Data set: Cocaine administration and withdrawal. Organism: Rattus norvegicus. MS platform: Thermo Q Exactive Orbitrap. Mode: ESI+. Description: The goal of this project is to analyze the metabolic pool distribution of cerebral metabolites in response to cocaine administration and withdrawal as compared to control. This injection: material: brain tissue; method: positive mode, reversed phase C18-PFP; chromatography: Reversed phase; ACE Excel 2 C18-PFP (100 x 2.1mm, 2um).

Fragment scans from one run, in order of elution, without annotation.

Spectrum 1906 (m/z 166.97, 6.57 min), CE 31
{120.07, 24}; {121.16, 30}; {123.07, 8}; {134.02, 12}; {134.99, 100}; {138.15, 10}; {139.14, 13}; {148.09, 7}; {149.05, 36}; {152.81, 6}

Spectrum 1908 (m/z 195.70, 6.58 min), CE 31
{163.91, 100}; {177.07, 1}; {178.05, 1}; {181.54, 2}

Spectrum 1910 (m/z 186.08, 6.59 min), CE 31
{110.08, 70}; {123.08, 22}; {139.16, 19}; {151.09, 17}; {154.06, 19}; {157.13, 24}; {167.07, 100}; {168.25, 67}; {169.07, 95}; {170.08, 55}

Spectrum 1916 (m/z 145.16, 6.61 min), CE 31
{85.11, 47}; {86.19, 3}; {98.34, 2}; {99.12, 23}; {103.17, 2}; {127.01, 100}

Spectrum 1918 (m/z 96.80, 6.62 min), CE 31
{55.15, 5}; {69.19, 12}; {78.99, 100}; {96.94, 3}

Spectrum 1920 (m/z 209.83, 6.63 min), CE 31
{139.04, 8}; {163.03, 12}; {164.04, 7}; {167.14, 7}; {177.91, 100}; {179.24, 2}; {180.02, 2}; {182.01, 2}; {191.09, 4}; {192.09, 3}

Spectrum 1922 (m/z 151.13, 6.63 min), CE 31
{91.15, 4}; {93.18, 10}; {105.11, 5}; {107.10, 100}; {109.11, 49}; {122.10, 13}; {123.09, 69}; {124.13, 4}; {131.94, 36}; {133.07, 62}

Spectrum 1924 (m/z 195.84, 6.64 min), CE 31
{164.07, 100}; {177.06, 1}; {178.05, 1}

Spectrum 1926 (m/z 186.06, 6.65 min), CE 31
{110.07, 73}; {123.14, 19}; {139.10, 19}; {140.14, 13}; {153.96, 14}; {157.08, 22}; {167.05, 100}; {168.09, 45}; {169.01, 96}; {169.97, 56}

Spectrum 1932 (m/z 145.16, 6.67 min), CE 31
{84.16, 1}; {85.13, 51}; {86.18, 3}; {98.14, 2}; {99.11, 26}; {102.18, 1}; {103.17, 3}; {117.25, 1}; {127.04, 100}; {128.15, 3}

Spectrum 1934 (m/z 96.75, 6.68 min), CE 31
{55.11, 4}; {68.16, 2}; {69.11, 11}; {77.91, 2}; {79.11, 100}; {97.08, 2}

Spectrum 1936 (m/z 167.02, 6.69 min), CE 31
{107.09, 11}; {120.10, 38}; {121.17, 59}; {123.07, 13}; {134.15, 11}; {135.03, 100}; {138.19, 15}; {139.11, 28}; {148.13, 17}; {149.08, 76}

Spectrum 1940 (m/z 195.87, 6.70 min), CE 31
{151.12, 1}; {163.93, 100}; {177.07, 2}; {178.10, 3}; {181.67, 1}

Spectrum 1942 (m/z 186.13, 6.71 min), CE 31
{110.08, 64}; {123.19, 26}; {139.25, 15}; {143.06, 12}; {151.08, 16}; {157.08, 20}; {167.03, 89}; {168.22, 56}; {169.06, 100}; {170.02, 53}

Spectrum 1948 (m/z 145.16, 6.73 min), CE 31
{85.13, 50}; {86.08, 4}; {98.35, 3}; {99.08, 24}; {101.99, 2}; {103.20, 3}; {126.16, 3}; {127.07, 100}; {128.13, 2}

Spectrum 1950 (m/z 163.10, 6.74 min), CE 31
{89.18, 23}; {107.07, 100}; {117.11, 15}; {117.99, 17}; {119.10, 6}; {130.08, 8}; {131.09, 13}; {131.96, 70}; {133.95, 43}; {145.07, 19}

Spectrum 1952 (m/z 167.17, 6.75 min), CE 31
{120.14, 53}; {121.19, 79}; {123.11, 15}; {125.16, 14}; {135.00, 74}; {138.13, 21}; {139.14, 45}; {148.20, 16}; {149.06, 100}; {150.05, 18}

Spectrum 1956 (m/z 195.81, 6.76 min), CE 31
{149.05, 2}; {151.04, 2}; {163.95, 100}; {168.16, 1}; {177.10, 3}; {178.06, 4}; {179.02, 1}; {181.77, 1}

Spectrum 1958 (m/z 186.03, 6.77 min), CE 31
{110.11, 72}; {123.19, 23}; {139.11, 25}; {140.16, 16}; {151.14, 18}; {157.12, 28}; {167.06, 100}; {168.26, 65}; {169.06, 88}; {170.00, 76}

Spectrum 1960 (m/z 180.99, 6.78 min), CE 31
{133.10, 58}; {134.13, 100}; {135.12, 22}; {148.97, 78}; {151.11, 3}; {152.11, 11}; {153.12, 3}; {162.00, 12}; {163.04, 33}; {164.13, 4}

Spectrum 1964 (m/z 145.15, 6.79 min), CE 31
{85.09, 55}; {86.12, 4}; {98.17, 2}; {99.11, 22}; {102.07, 2}; {103.12, 3}; {117.11, 1}; {127.01, 100}

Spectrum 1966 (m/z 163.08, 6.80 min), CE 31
{89.07, 29}; {107.06, 100}; {117.11, 15}; {117.97, 14}; {118.99, 7}; {131.09, 12}; {131.94, 59}; {133.95, 39}; {144.12, 7}; {145.06, 20}

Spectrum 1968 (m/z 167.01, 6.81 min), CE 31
{107.09, 12}; {120.07, 62}; {121.09, 60}; {123.07, 16}; {125.19, 11}; {135.00, 43}; {138.13, 20}; {139.09, 32}; {148.07, 17}; {149.03, 100}

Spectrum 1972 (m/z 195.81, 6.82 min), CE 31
{149.13, 4}; {151.09, 4}; {152.01, 2}; {154.12, 4}; {163.16, 11}; {164.04, 100}; {168.09, 3}; {177.10, 7}; {178.07, 9}; {179.02, 3}

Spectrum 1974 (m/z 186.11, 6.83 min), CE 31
{110.10, 74}; {123.22, 20}; {139.15, 23}; {140.10, 12}; {151.16, 16}; {157.25, 22}; {167.08, 100}; {168.25, 70}; {169.09, 92}; {170.10, 58}

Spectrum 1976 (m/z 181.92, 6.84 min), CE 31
{133.16, 52}; {134.11, 100}; {135.12, 43}; {136.20, 5}; {149.01, 20}; {153.07, 3}; {154.15, 8}; {162.09, 4}; {163.11, 11}; {164.05, 13}

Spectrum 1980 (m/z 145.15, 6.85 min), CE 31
{85.10, 52}; {86.17, 3}; {98.33, 3}; {99.12, 23}; {102.02, 1}; {103.06, 3}; {127.04, 100}

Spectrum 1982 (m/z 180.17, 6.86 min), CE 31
{132.28, 7}; {133.16, 61}; {134.15, 76}; {135.14, 18}; {145.14, 5}; {150.99, 30}; {152.07, 23}; {161.19, 10}; {162.03, 34}; {163.07, 100}

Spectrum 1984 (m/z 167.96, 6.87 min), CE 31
{121.08, 43}; {122.11, 18}; {123.18, 13}; {125.19, 9}; {134.95, 14}; {139.08, 29}; {140.09, 23}; {149.07, 57}; {149.98, 100}; {151.17, 24}

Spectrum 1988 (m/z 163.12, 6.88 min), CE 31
{89.09, 30}; {100.98, 7}; {107.13, 100}; {117.05, 17}; {118.02, 11}; {119.01, 10}; {131.95, 42}; {133.93, 29}; {145.03, 24}; {146.01, 10}

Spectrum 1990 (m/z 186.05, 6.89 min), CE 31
{110.11, 67}; {123.15, 31}; {140.14, 15}; {142.97, 16}; {151.08, 18}; {157.12, 22}; {167.06, 98}; {168.24, 62}; {169.01, 100}; {170.02, 99}

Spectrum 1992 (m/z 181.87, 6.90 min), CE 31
{133.15, 49}; {134.14, 100}; {135.12, 41}; {136.09, 6}; {149.06, 14}; {153.07, 4}; {154.11, 9}; {162.04, 3}; {163.15, 12}; {164.02, 18}

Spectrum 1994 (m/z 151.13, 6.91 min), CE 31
{89.20, 5}; {93.16, 10}; {105.13, 5}; {107.11, 100}; {109.11, 53}; {122.14, 11}; {123.09, 63}; {131.96, 80}; {133.02, 68}; {134.15, 4}

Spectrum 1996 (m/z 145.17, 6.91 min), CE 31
{85.11, 63}; {86.11, 4}; {98.17, 2}; {99.09, 22}; {102.01, 2}; {103.10, 4}; {116.20, 1}; {127.04, 100}; {128.14, 2}

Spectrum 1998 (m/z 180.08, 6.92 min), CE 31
{132.16, 8}; {133.08, 68}; {134.11, 59}; {135.19, 15}; {147.01, 9}; {150.93, 65}; {152.11, 26}; {160.98, 16}; {162.03, 51}; {163.14, 100}

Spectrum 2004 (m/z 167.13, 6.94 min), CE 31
{105.12, 8}; {107.18, 12}; {120.15, 52}; {121.08, 78}; {123.15, 15}; {125.01, 13}; {138.10, 19}; {139.10, 43}; {148.93, 100}; {150.10, 15}

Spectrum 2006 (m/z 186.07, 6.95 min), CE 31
{110.09, 54}; {123.13, 26}; {139.09, 19}; {143.07, 19}; {151.14, 18}; {157.06, 20}; {167.09, 82}; {168.16, 49}; {169.09, 100}; {170.02, 95}

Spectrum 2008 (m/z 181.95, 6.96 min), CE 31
{133.15, 50}; {134.16, 100}; {135.14, 42}; {136.13, 6}; {148.97, 5}; {153.16, 3}; {154.17, 8}; {163.07, 11}; {163.98, 24}; {165.09, 3}

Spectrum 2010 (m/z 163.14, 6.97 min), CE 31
{89.09, 30}; {107.06, 100}; {117.07, 16}; {118.04, 9}; {119.02, 11}; {131.98, 29}; {133.91, 24}; {135.01, 7}; {145.10, 24}; {145.97, 25}

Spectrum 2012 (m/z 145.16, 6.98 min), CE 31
{85.12, 60}; {86.18, 4}; {98.29, 2}; {99.16, 22}; {102.05, 3}; {103.16, 4}; {127.05, 100}

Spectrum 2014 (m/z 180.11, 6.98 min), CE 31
{132.18, 7}; {133.14, 65}; {134.14, 61}; {135.21, 18}; {146.98, 5}; {150.98, 37}; {152.09, 22}; {161.00, 14}; {162.02, 40}; {163.13, 100}

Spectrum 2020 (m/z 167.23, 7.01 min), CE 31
{107.20, 19}; {120.12, 41}; {121.13, 100}; {123.10, 21}; {125.18, 12}; {137.98, 16}; {139.13, 40}; {148.20, 15}; {149.05, 96}; {150.13, 27}

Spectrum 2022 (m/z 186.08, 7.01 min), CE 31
{110.10, 53}; {123.16, 21}; {139.12, 15}; {143.00, 17}; {151.08, 15}; {157.16, 15}; {167.09, 80}; {168.21, 52}; {169.06, 100}; {170.02, 90}

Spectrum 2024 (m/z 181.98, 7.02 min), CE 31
{133.15, 48}; {134.12, 100}; {135.12, 40}; {136.15, 6}; {153.14, 3}; {154.18, 8}; {162.07, 3}; {163.22, 13}; {163.98, 30}; {165.07, 3}

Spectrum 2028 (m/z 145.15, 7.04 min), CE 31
{85.11, 62}; {86.12, 4}; {98.31, 2}; {99.09, 21}; {101.98, 3}; {103.21, 3}; {127.03, 100}

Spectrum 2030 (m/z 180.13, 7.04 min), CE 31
{132.11, 6}; {133.15, 47}; {134.12, 49}; {135.12, 12}; {145.11, 4}; {150.91, 33}; {152.08, 19}; {161.17, 13}; {162.04, 50}; {163.14, 100}

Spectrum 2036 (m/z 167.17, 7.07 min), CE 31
{107.07, 18}; {120.13, 45}; {121.11, 100}; {123.15, 18}; {125.18, 15}; {138.11, 20}; {139.08, 53}; {148.08, 17}; {149.06, 98}; {150.06, 22}

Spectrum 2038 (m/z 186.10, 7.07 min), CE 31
{110.09, 62}; {123.21, 24}; {139.11, 19}; {143.07, 20}; {151.08, 18}; {157.11, 24}; {167.03, 90}; {168.25, 59}; {169.09, 96}; {169.95, 100}

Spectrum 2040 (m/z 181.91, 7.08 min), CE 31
{133.15, 47}; {134.15, 100}; {135.12, 41}; {136.16, 5}; {153.11, 3}; {154.17, 7}; {162.04, 3}; {163.20, 15}; {163.97, 31}; {165.09, 3}

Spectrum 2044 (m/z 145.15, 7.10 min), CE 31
{85.11, 73}; {86.17, 5}; {98.29, 3}; {99.16, 22}; {102.05, 3}; {103.20, 5}; {116.22, 1}; {126.18, 4}; {127.05, 100}; {128.13, 1}

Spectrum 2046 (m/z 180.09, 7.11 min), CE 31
{132.25, 9}; {133.10, 56}; {134.13, 57}; {135.08, 16}; {150.95, 43}; {152.12, 17}; {161.00, 15}; {162.01, 55}; {163.06, 100}; {165.05, 4}

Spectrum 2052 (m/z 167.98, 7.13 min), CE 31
{107.23, 11}; {121.10, 49}; {122.17, 21}; {123.13, 21}; {125.09, 13}; {139.09, 33}; {140.13, 29}; {149.05, 71}; {149.99, 100}; {151.18, 38}

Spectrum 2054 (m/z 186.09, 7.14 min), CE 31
{110.10, 62}; {123.17, 20}; {139.22, 22}; {142.90, 23}; {151.09, 18}; {157.05, 25}; {167.07, 86}; {168.25, 69}; {169.10, 100}; {170.01, 93}

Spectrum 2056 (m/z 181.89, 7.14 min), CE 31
{133.15, 48}; {134.15, 100}; {135.11, 39}; {136.19, 6}; {152.96, 4}; {154.11, 9}; {161.00, 2}; {162.07, 4}; {163.23, 15}; {163.98, 28}

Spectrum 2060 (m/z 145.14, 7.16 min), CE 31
{85.14, 79}; {86.19, 6}; {98.29, 3}; {99.09, 21}; {101.94, 4}; {103.10, 5}; {116.17, 1}; {126.19, 4}; {127.07, 100}

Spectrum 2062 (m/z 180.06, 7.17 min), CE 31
{105.15, 5}; {132.09, 8}; {133.14, 52}; {134.15, 45}; {135.12, 13}; {150.97, 36}; {152.09, 22}; {161.10, 12}; {162.01, 52}; {163.05, 100}

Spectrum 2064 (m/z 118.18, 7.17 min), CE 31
{59.21, 4}; {71.34, 7}; {72.15, 100}; {75.07, 12}; {76.09, 4}; {90.14, 9}; {99.05, 7}; {100.15, 30}; {101.03, 9}; {118.07, 8}

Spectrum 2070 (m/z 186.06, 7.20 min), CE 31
{110.13, 65}; {120.12, 11}; {123.10, 26}; {139.11, 23}; {142.91, 20}; {157.09, 23}; {167.06, 91}; {168.20, 52}; {169.07, 91}; {170.02, 100}

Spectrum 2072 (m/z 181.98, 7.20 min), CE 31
{133.10, 50}; {134.15, 100}; {135.12, 44}; {136.07, 6}; {153.10, 3}; {154.17, 8}; {162.02, 3}; {163.24, 14}; {163.98, 36}; {165.08, 3}

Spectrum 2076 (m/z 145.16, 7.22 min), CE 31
{85.11, 79}; {86.13, 5}; {98.33, 3}; {99.09, 20}; {101.98, 3}; {103.16, 5}; {127.01, 100}; {128.05, 1}

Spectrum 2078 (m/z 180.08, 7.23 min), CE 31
{132.30, 8}; {133.12, 50}; {134.10, 47}; {135.10, 14}; {145.08, 4}; {151.02, 26}; {152.09, 22}; {161.21, 17}; {162.04, 53}; {163.05, 100}

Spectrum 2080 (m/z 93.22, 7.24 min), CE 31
{57.17, 11}; {75.05, 100}

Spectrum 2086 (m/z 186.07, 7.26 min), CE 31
{110.09, 72}; {123.13, 22}; {139.12, 22}; {142.95, 21}; {151.14, 16}; {157.24, 23}; {167.08, 100}; {168.27, 58}; {169.06, 81}; {170.01, 100}

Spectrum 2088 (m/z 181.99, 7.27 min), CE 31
{133.16, 51}; {134.15, 100}; {135.13, 41}; {136.15, 6}; {153.10, 3}; {154.16, 8}; {162.07, 3}; {163.26, 14}; {163.98, 39}; {165.03, 4}

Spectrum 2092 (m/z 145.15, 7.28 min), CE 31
{85.10, 83}; {86.19, 6}; {98.27, 2}; {99.13, 22}; {102.08, 3}; {103.18, 5}; {117.13, 1}; {127.03, 100}; {128.19, 1}

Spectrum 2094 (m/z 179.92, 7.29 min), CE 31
{105.02, 7}; {132.23, 8}; {133.10, 49}; {134.11, 22}; {135.16, 6}; {150.98, 50}; {152.17, 25}; {160.99, 18}; {162.00, 63}; {163.03, 100}

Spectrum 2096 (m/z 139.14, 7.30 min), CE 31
{69.09, 1}; {81.14, 4}; {83.16, 9}; {93.14, 4}; {95.20, 8}; {96.23, 2}; {97.16, 3}; {111.13, 4}; {121.10, 100}; {122.18, 3}

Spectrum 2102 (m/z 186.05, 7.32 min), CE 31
{110.07, 69}; {123.11, 25}; {139.16, 18}; {142.90, 19}; {151.19, 16}; {157.01, 23}; {167.07, 100}; {168.25, 63}; {169.07, 79}; {170.11, 84}

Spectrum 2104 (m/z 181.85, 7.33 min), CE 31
{133.10, 41}; {134.15, 100}; {135.10, 38}; {136.13, 6}; {153.05, 3}; {154.11, 9}; {162.00, 4}; {163.09, 11}; {163.96, 30}; {165.06, 3}

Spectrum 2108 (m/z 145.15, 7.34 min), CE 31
{85.12, 91}; {86.16, 7}; {98.31, 3}; {99.10, 19}; {101.98, 3}; {103.18, 5}; {127.03, 100}

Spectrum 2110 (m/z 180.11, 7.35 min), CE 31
{105.16, 4}; {132.15, 8}; {133.09, 44}; {134.16, 50}; {135.13, 14}; {150.99, 21}; {152.14, 17}; {161.14, 12}; {162.07, 38}; {163.04, 100}

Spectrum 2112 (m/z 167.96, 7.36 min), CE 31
{107.03, 12}; {121.05, 58}; {122.12, 19}; {123.24, 17}; {125.11, 17}; {139.15, 36}; {140.12, 32}; {149.03, 63}; {150.02, 100}; {151.06, 29}

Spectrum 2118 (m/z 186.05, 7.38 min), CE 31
{110.11, 70}; {123.10, 26}; {139.13, 22}; {142.99, 14}; {151.17, 15}; {157.10, 22}; {167.06, 100}; {168.24, 64}; {169.08, 98}; {170.12, 75}

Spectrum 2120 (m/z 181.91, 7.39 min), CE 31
{133.17, 46}; {134.14, 100}; {135.14, 38}; {136.13, 6}; {153.08, 3}; {154.18, 7}; {162.12, 4}; {163.20, 11}; {163.99, 22}; {165.10, 3}

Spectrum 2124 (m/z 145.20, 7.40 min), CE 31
{85.15, 100}; {86.19, 7}; {98.29, 2}; {99.11, 14}; {101.99, 2}; {103.20, 5}; {127.07, 91}; {128.08, 2}

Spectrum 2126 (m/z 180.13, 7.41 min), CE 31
{132.32, 5}; {133.17, 55}; {134.12, 70}; {135.15, 16}; {145.03, 4}; {151.03, 17}; {152.08, 21}; {161.09, 9}; {162.04, 37}; {163.08, 100}

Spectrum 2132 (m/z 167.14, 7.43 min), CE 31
{107.16, 14}; {120.14, 81}; {121.12, 90}; {123.16, 22}; {125.10, 16}; {138.15, 28}; {139.14, 38}; {148.10, 17}; {149.08, 100}; {150.07, 21}

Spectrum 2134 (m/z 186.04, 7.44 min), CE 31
{110.17, 67}; {123.11, 22}; {139.10, 21}; {143.07, 14}; {151.18, 12}; {157.09, 22}; {167.07, 100}; {168.20, 57}; {169.06, 90}; {170.09, 71}

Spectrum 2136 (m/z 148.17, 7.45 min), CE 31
{88.16, 5}; {101.14, 10}; {102.09, 45}; {105.17, 1}; {119.05, 1}; {120.10, 1}; {121.12, 9}; {129.08, 37}; {130.06, 100}; {131.12, 7}

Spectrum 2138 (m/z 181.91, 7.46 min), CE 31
{133.10, 44}; {134.11, 100}; {135.14, 39}; {136.18, 5}; {148.97, 4}; {153.06, 4}; {154.16, 10}; {161.98, 3}; {163.07, 11}; {164.00, 20}

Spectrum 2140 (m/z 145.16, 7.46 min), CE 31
{85.13, 100}; {86.19, 6}; {98.19, 2}; {99.10, 13}; {101.97, 1}; {103.18, 5}; {127.05, 84}; {128.14, 1}

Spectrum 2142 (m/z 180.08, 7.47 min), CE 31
{105.14, 4}; {132.31, 10}; {133.11, 44}; {134.16, 42}; {135.09, 14}; {150.92, 29}; {152.17, 20}; {161.17, 13}; {162.04, 32}; {163.07, 100}

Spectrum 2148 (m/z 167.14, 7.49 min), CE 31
{107.04, 21}; {120.10, 65}; {121.11, 96}; {123.14, 17}; {125.14, 19}; {138.16, 19}; {139.11, 43}; {148.03, 13}; {149.04, 100}; {150.14, 23}

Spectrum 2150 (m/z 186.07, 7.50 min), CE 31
{110.10, 62}; {123.14, 22}; {139.13, 21}; {143.11, 14}; {151.20, 12}; {157.18, 19}; {167.09, 94}; {168.18, 53}; {169.07, 100}; {170.07, 77}
